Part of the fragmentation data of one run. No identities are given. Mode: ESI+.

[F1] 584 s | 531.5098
# Product m/z,Intensity
494.9437,999
123.1177,810
237.0830,311
529.7835,257
81.0695,99
295.1383,93

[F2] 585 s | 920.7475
# Product m/z,Intensity
920.7598,999
575.5026,233
491.3768,163
651.5406,88
860.6094,80
221.0849,70
774.6508,64
479.4185,50
477.3982,50
295.1004,47
262.2276,47
735.6287,46
775.6524,44
467.3782,44

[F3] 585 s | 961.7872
# Product m/z,Intensity
961.7764,999
195.0369,60
59.0630,48
944.8078,48
944.7762,38
926.8040,28
926.7673,19
767.7167,17
901.4877,9
767.7470,9
665.5310,8

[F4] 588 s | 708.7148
# Product m/z,Intensity
708.7215,999
690.7104,659
396.4155,33
350.3758,26
312.3337,25
340.3622,20

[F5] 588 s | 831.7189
# Product m/z,Intensity
831.7139,999
59.0616,80
544.3983,33
773.6960,16
746.6341,15
742.3289,15
645.8768,14

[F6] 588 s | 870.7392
# Product m/z,Intensity
870.7332,999
551.5020,143
523.4688,112
467.3706,80
483.3718,34
437.3593,32
439.3372,31
722.6312,28
439.3763,24
423.3523,23
743.6311,20
711.6393,16
676.6364,16
455.3305,15

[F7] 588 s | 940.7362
# Product m/z,Intensity
940.7349,999
746.6306,313
595.4669,229
217.0182,60
745.6283,60
923.7292,48
560.0171,45
746.6920,34
695.4732,33
905.6954,28

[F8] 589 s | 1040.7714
# Product m/z,Intensity
695.4908,999
1005.7491,465
980.6628,344
846.6509,320
1005.8322,310
981.6038,306
987.7596,154
980.6348,153
902.5190,147
846.6235,142
93.0759,94
882.6702,73
845.6608,71

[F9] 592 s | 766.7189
# Product m/z,Intensity
495.4395,999
521.4559,980
493.4226,428
523.4708,398
549.4860,313
507.4389,183
509.4553,167
535.4703,111
467.4088,105
285.2424,51
577.5174,39
481.4243,33

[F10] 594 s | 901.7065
# Product m/z,Intensity
901.7091,999
855.7014,167
801.6146,140
745.5826,136
743.5752,89
756.6169,87
755.6202,82
771.6080,74
841.8067,60
714.5843,50
630.4859,45
715.5737,37
759.5715,36
742.6028,34

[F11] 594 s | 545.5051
# Product m/z,Intensity
545.5040,999
123.1180,73
508.9569,64
543.7533,26
351.2467,15
309.1173,14
410.8471,11
59.0639,6
510.4801,6
81.0710,6

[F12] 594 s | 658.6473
# Product m/z,Intensity
658.6485,999
338.3445,327
623.4196,58
321.3242,56
303.3067,50
495.4288,35
338.9095,29
497.3736,23
313.2746,18
133.0846,18

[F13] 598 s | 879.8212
# Product m/z,Intensity
879.8226,999
797.6606,330
877.0021,20
806.7310,19
862.7652,13

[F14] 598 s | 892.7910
# Product m/z,Intensity
892.7841,999
619.5273,247
857.7031,179
827.6525,123
577.5156,115
845.6716,94
834.5987,91
551.5055,65
601.5184,63
575.3800,50
875.7351,45
647.5604,45
575.4995,44
547.4690,37

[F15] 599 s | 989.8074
# Product m/z,Intensity
989.8106,999
795.7655,351
59.0639,38
954.6328,29
908.5096,21
908.5349,20
795.6859,19
926.5292,15
929.6252,12

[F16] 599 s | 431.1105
# Product m/z,Intensity
237.0817,999
195.0353,662
116.9682,193
431.1071,131
134.9796,50

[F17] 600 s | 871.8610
# Product m/z,Intensity
871.8517,999
600.5052,119
574.4820,119
599.4978,70
854.7191,32
573.4777,20
573.5013,16
59.0645,13
573.4666,12
123.1167,9
602.5274,8
576.4966,8
854.7666,8
854.8164,8

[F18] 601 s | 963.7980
# Product m/z,Intensity
963.7896,999
769.7428,916
696.6559,41
903.6348,31
819.7744,30
100.1116,29

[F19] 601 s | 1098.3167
# Product m/z,Intensity
1098.3147,999
871.9567,31
59.0616,22
903.8046,21

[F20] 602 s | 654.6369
# Product m/z,Intensity
654.6378,999
535.5419,960
395.3901,656
367.3603,612
381.3705,538
637.6108,207
409.3979,194
549.5610,112
381.3942,107
380.1778,107
353.3420,77
637.3043,69
195.0343,57
103.0771,55

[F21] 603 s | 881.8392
# Product m/z,Intensity
864.6896,999
197.0803,941
881.8350,692
198.0838,201
846.6793,94
237.1125,91
149.1333,60
263.1261,51
177.1627,47
832.6749,44
163.1482,41
799.6774,39
668.6159,39
135.1165,39

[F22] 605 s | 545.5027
# Product m/z,Intensity
545.5031,999
508.9583,50
123.1168,34
543.7464,13

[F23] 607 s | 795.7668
# Product m/z,Intensity
524.4734,999
550.4877,840
522.4570,749
523.4692,525
536.4711,495
521.4547,348
549.4829,334
496.4404,266
535.4675,194
578.5216,164
538.4885,159
495.4393,158
552.5045,130
510.4587,109

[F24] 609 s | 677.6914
# Product m/z,Intensity
660.6622,999
340.3591,390
338.3438,211
677.6936,57
321.3159,35

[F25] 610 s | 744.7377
# Product m/z,Intensity
744.7294,999
684.4041,72
59.0634,71
629.5611,69
666.3846,57
603.5877,54
727.5358,45
341.3072,31
184.0753,30
726.7461,30
59.0765,17
89.0697,16
603.5339,14

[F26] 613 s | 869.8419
# Product m/z,Intensity
869.8416,999
787.6768,207
796.7463,34
575.4933,23
573.4877,21
575.5145,19
811.5988,13
851.8421,10
549.4912,8
730.7073,7
852.7776,7

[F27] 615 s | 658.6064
# Product m/z,Intensity
658.6083,999
367.3320,697
385.3457,570
641.4391,93
159.1158,89
285.2577,53
641.5482,53
593.3684,51
215.1774,35
399.2742,32
201.1631,30
199.1513,30
623.5735,26

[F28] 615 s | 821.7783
# Product m/z,Intensity
550.4893,999
549.4854,472
548.4717,319
547.4698,139
524.4735,138
522.4576,107
576.5057,107
523.4692,83
578.5184,71
521.4524,62
313.2710,55
575.5016,44
577.5183,39
536.4742,38

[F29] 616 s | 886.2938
# Product m/z,Intensity
886.2940,999
581.8324,565
613.8872,315
580.8293,52
582.8361,52
614.8931,26
612.8835,23
877.7184,20

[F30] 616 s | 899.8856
# Product m/z,Intensity
602.5197,999
600.5020,640
601.5145,463
882.7573,450
599.5033,273
899.8797,269
814.6917,45
604.5331,43
864.7529,31

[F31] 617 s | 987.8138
# Product m/z,Intensity
987.8141,999
905.7448,421
195.0359,346
560.0172,219
559.5267,120
943.7371,115
970.8453,115
902.7323,114
793.7866,107
984.5424,99
927.7200,96
793.7422,90
196.0379,89
560.5214,75

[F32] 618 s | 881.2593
# Product m/z,Intensity
881.2525,999
577.8195,872
578.8164,578
576.7933,393
610.8575,275
579.8000,255
609.8572,237
579.8257,232
579.5427,228
610.8812,214
609.8699,214
612.8768,190
608.8564,190
611.8832,143

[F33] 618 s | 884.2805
# Product m/z,Intensity
884.2774,999
580.8240,265
579.8207,235
611.8698,135
612.8819,127
801.7014,124
581.8330,88
578.8069,45
613.8784,44
801.6586,18
582.8312,15
613.8917,10
581.8793,10

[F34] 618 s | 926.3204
# Product m/z,Intensity
926.3110,999
579.5322,134
578.5228,48
59.0633,44
577.5180,42
580.5129,32
804.1796,21
429.0928,21
373.1219,19
652.5232,19
579.5166,18
313.2645,18
493.3759,17
659.1645,13

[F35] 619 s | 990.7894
# Product m/z,Intensity
796.7624,999
973.7747,346
905.7452,185
798.7898,95
795.7653,93
355.0640,32

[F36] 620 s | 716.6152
# Product m/z,Intensity
369.3512,999
716.6124,530
367.3381,200
385.3447,196
161.1309,63
175.1455,33

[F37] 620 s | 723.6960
# Product m/z,Intensity
723.6944,999
59.0611,144
663.4558,121
565.4510,56
721.5572,21

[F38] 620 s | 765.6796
# Product m/z,Intensity
765.6756,999
624.5013,217
747.7779,187
580.5434,104
59.0627,74
650.5092,49
380.4066,37
624.5214,36
645.3038,24
59.0713,20
195.0423,20

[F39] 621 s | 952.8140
# Product m/z,Intensity
952.8087,999
695.5023,169
605.5535,71
495.4057,58
551.5005,44
493.3888,43
845.5389,34
935.6769,34
863.5459,33
892.8265,33
577.5149,30
905.6146,27
623.4871,27
521.4126,24

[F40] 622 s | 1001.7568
# Product m/z,Intensity
1001.7502,999
559.5165,142
195.0361,121
560.0178,86
839.7054,48
828.7053,31
196.0381,30
920.5788,29
654.5221,23
966.6793,22
652.5192,17
807.7627,17
656.5420,15
656.5651,15

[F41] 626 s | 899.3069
# Product m/z,Intensity
577.5154,999
625.5188,531
599.5024,264
881.7460,211
551.5015,207
899.3080,122
601.5121,105
579.5413,95
313.2712,91
578.5234,82
759.7316,79
594.8409,77
339.2895,66
610.8654,65

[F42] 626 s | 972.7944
# Product m/z,Intensity
972.7869,999
627.5282,110
907.6161,104
955.7198,91
865.5451,68
651.5280,63
907.6569,59
895.5773,59
953.7662,51
937.6990,50
627.5586,41
954.9390,41
847.5294,29
846.5479,29

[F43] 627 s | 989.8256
# Product m/z,Intensity
989.8140,999
795.7651,194
929.7042,106
59.0643,54
195.0342,45
904.7339,21
621.5134,14
88.0764,13
972.8709,13
908.5012,13
196.0388,12
929.6606,9
921.3098,9
908.5416,9

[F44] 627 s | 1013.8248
# Product m/z,Intensity
195.0339,999
931.7747,972
1013.8299,811
969.7238,529
665.4962,438
855.7338,372
955.7678,262
113.0814,180
953.7814,131
846.5479,123
113.0712,45

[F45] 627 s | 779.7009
# Product m/z,Intensity
779.6912,999
744.6218,880
492.3513,258
762.6392,214
761.8028,201
491.3466,172
522.4547,155
550.4982,136
59.0625,132
779.7109,131
237.0510,97
474.3163,95
761.7822,94
221.0470,86

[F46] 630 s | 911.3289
# Product m/z,Intensity
607.8506,999
608.8580,884
606.8439,811
609.8632,753
610.8691,556
611.8760,406
612.8851,257
613.8864,94
605.8413,84
601.5156,49
603.5270,40

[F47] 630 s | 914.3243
# Product m/z,Intensity
914.3215,999
610.8712,603
609.8648,551
611.8772,487
612.8834,295
613.8901,128
608.8596,66
614.8922,19

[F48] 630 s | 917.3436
# Product m/z,Intensity
612.8820,999
917.3392,984
613.8881,771
611.8777,256
614.8939,162
610.8851,47
914.3875,44

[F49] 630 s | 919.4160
# Product m/z,Intensity
614.8914,999
613.8882,830
615.8996,161
612.8835,116
916.3943,35

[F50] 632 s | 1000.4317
# Product m/z,Intensity
1000.4252,999
918.2665,390
100.1129,53
918.3268,27
981.9323,18

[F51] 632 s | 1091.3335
# Product m/z,Intensity
1091.3218,999
195.0358,697
921.3011,55
196.0390,50
918.2728,49
116.9674,44
1006.2744,38
923.2878,28
896.8997,27
924.3346,24
824.7852,23

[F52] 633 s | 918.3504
# Product m/z,Intensity
918.3456,999
613.8885,958
612.8828,156
614.8947,154

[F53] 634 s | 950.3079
# Product m/z,Intensity
950.3213,999
613.8917,732
867.7349,393
605.5481,330
612.8784,107
612.8879,85
614.8813,84
59.0618,81
868.7471,67
615.8970,64
918.2599,57
623.5012,52
932.8900,44
614.9119,42

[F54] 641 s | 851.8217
# Product m/z,Intensity
578.5208,999
577.5172,489
552.5043,486
551.5011,279
580.5334,252
550.4899,174
579.5311,107
549.4857,91
606.5526,49
816.6606,47
778.7404,37

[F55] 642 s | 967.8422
# Product m/z,Intensity
967.8345,999
882.7502,166
59.0633,41
907.7571,33
907.7977,31
923.7346,29
909.7925,17
551.5030,13
647.9423,13
885.7623,8
797.7838,7
664.7399,7
909.7488,6

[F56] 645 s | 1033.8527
# Product m/z,Intensity
839.8268,999
797.7818,885
1033.8573,445
237.0837,59

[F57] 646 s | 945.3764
# Product m/z,Intensity
945.3705,999
609.8568,118
645.9526,59
642.9283,59
641.9092,59
643.9390,45
640.8884,43
610.8618,42
629.5438,35
868.9151,33
641.9323,32
608.8629,30
59.0619,29
640.9584,28

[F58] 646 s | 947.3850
# Product m/z,Intensity
947.3905,999
642.9224,185
643.9279,182
611.8748,73
612.8782,55
644.9458,40
928.9155,39
610.8644,37
645.9493,37
641.9092,27
643.9759,21
611.9032,20
613.8915,16
944.3945,15

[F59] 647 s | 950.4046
# Product m/z,Intensity
950.4045,999
645.9447,504
613.8895,248
614.8884,34
646.9477,33
644.9480,30

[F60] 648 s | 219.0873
# Product m/z,Intensity
98.9761,999
158.9981,168
159.0309,147
116.9868,139
177.0086,79
56.9674,57
200.9245,57
177.0402,54
201.0424,48
202.1176,41
54.9876,31

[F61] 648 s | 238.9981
# Product m/z,Intensity
238.9992,999
116.9712,128
163.0700,124
122.9841,75
180.9946,45
117.9685,37
80.9482,30
222.1527,25
198.9927,24
197.0187,24

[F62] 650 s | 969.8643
# Product m/z,Intensity
969.8544,999
884.7747,292
59.0626,34
798.7778,32
887.7919,29
857.7565,18
650.6100,11
888.8940,11
865.5615,10
646.5413,9

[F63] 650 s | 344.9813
# Product m/z,Intensity
262.9830,999
104.9914,541
328.0817,278
180.9767,218
284.9668,202
199.0256,181
264.9558,139
181.0164,138
328.0963,124
284.9138,115
240.9123,106
188.9656,94
328.0668,93
196.9610,72

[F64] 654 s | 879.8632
# Product m/z,Intensity
578.5193,999
606.5519,936
580.5364,929
579.5334,512
577.5171,510
605.5471,433
608.5670,168
607.5660,75
552.5064,56
550.4929,41
634.5840,40
862.7893,38
877.0038,32
551.4971,32

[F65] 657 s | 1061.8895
# Product m/z,Intensity
825.8109,999
1061.8894,251
867.8573,186
237.0826,53

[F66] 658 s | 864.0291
# Product m/z,Intensity
825.8118,999
752.7204,623
590.5549,165
564.5505,110
846.7811,105
563.5349,93
589.5377,70
726.7074,59
589.5585,53
752.6834,48
578.5195,44
696.6436,38

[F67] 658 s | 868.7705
# Product m/z,Intensity
580.5358,999
581.5384,936
579.5327,427

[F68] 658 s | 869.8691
# Product m/z,Intensity
581.5399,999
582.5418,778
580.5362,548
579.5317,128

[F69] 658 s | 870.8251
# Product m/z,Intensity
870.8286,999
582.5410,480
581.5395,343
583.5450,243
580.5369,147
579.5302,16

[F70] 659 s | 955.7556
# Product m/z,Intensity
873.7754,999
911.7588,155
872.7745,101
619.5202,80
871.7660,67
315.2274,49

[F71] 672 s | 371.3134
# Product m/z,Intensity
195.0349,999
116.9684,471
329.0056,286
59.0628,221
310.9980,183
268.9510,147
162.1356,130
148.1181,119
149.1261,100
147.1167,89
129.0544,89
161.1333,83
135.1183,76
163.1455,75

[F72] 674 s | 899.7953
# Product m/z,Intensity
899.7921,999
853.8405,160
780.7544,105
237.0831,25
714.6913,11
629.5409,10
601.5205,8
195.0329,6
897.0005,6
882.7560,6

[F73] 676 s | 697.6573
# Product m/z,Intensity
697.6589,999
59.0627,514
599.5100,146
503.2840,56
577.5159,32
582.5432,26
582.5275,23
503.3201,18
369.3525,15

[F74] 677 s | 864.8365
# Product m/z,Intensity
591.5690,999
864.8367,897
593.5818,405
565.5529,384
563.5353,194
847.8068,177
577.5175,117
579.5353,67
549.4843,56
619.6091,52
577.5457,37

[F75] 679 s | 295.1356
# Product m/z,Intensity
237.0827,999
195.0358,957
116.9679,564
134.9786,71
295.1346,42

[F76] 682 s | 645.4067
# Product m/z,Intensity
645.4037,999
59.0632,106
450.9761,42
559.0028,35
393.0539,35
542.9904,23
585.2242,18
438.9151,16
239.0049,13
585.2831,12
229.0203,11
195.0341,10
253.0886,8
217.0152,7

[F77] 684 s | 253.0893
# Product m/z,Intensity
195.0358,999
116.9680,700
59.0629,368
253.0878,120
134.9778,65
88.9377,37

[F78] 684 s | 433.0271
# Product m/z,Intensity
239.0000,999
268.9991,380
433.0291,359
186.9937,249
217.0174,201
238.2357,105
221.0065,101
104.9899,98
263.0610,79
239.0854,38
350.9965,36
344.9991,36
314.9903,35
302.9518,34

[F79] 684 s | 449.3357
# Product m/z,Intensity
59.0632,999
196.0376,624
388.9543,580
238.9989,455
389.1010,387
195.0386,310
278.9934,273
254.0936,260
367.1241,250
266.9460,214
321.0166,176
254.9988,156
254.1004,156
217.0177,144

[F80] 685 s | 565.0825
# Product m/z,Intensity
371.0537,999
195.0364,269
329.0115,145
268.9489,57
311.0011,44
116.9706,34
460.9562,30

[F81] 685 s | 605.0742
# Product m/z,Intensity
411.0447,999
217.0165,983
605.0764,130

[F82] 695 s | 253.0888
# Product m/z,Intensity
195.0360,999
116.9684,781
59.0632,440
253.0889,123
134.9787,65
88.9376,30

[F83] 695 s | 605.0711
# Product m/z,Intensity
217.0176,999
411.0456,890
605.0763,105

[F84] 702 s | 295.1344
# Product m/z,Intensity
237.0833,999
195.0361,924
116.9684,546
134.9785,63
295.1358,41

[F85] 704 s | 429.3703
# Product m/z,Intensity
371.0543,999
195.0372,718
429.3702,447
346.9550,202
116.9679,178
235.0674,176
371.2271,165
383.3288,164
59.0627,144
346.9794,142
329.0077,138
371.1198,102
310.9931,99
193.0205,84

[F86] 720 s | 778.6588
# Product m/z,Intensity
743.6166,999
778.6531,839
761.6276,262
491.3387,183
473.3277,151
221.0475,105
237.0435,98
731.5790,59
479.3018,52
725.6135,52
489.3270,41
461.2959,31
209.0098,31

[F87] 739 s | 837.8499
# Product m/z,Intensity
837.8508,999
652.5363,125
777.4879,8
696.5002,6
651.5263,6

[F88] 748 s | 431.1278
# Product m/z,Intensity
237.0827,999
195.0358,726
116.9682,187
134.9790,37

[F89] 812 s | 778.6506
# Product m/z,Intensity
743.6198,999
778.6577,739
761.6304,232
491.3378,195
473.3260,170
221.0480,124
237.0426,94
479.3013,52
489.3223,50
507.3292,43
731.5825,42
209.0120,37

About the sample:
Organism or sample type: Mus musculus
Sample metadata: method: positive ion mode; genotype: db/m control; health: control; material: Retina
Title: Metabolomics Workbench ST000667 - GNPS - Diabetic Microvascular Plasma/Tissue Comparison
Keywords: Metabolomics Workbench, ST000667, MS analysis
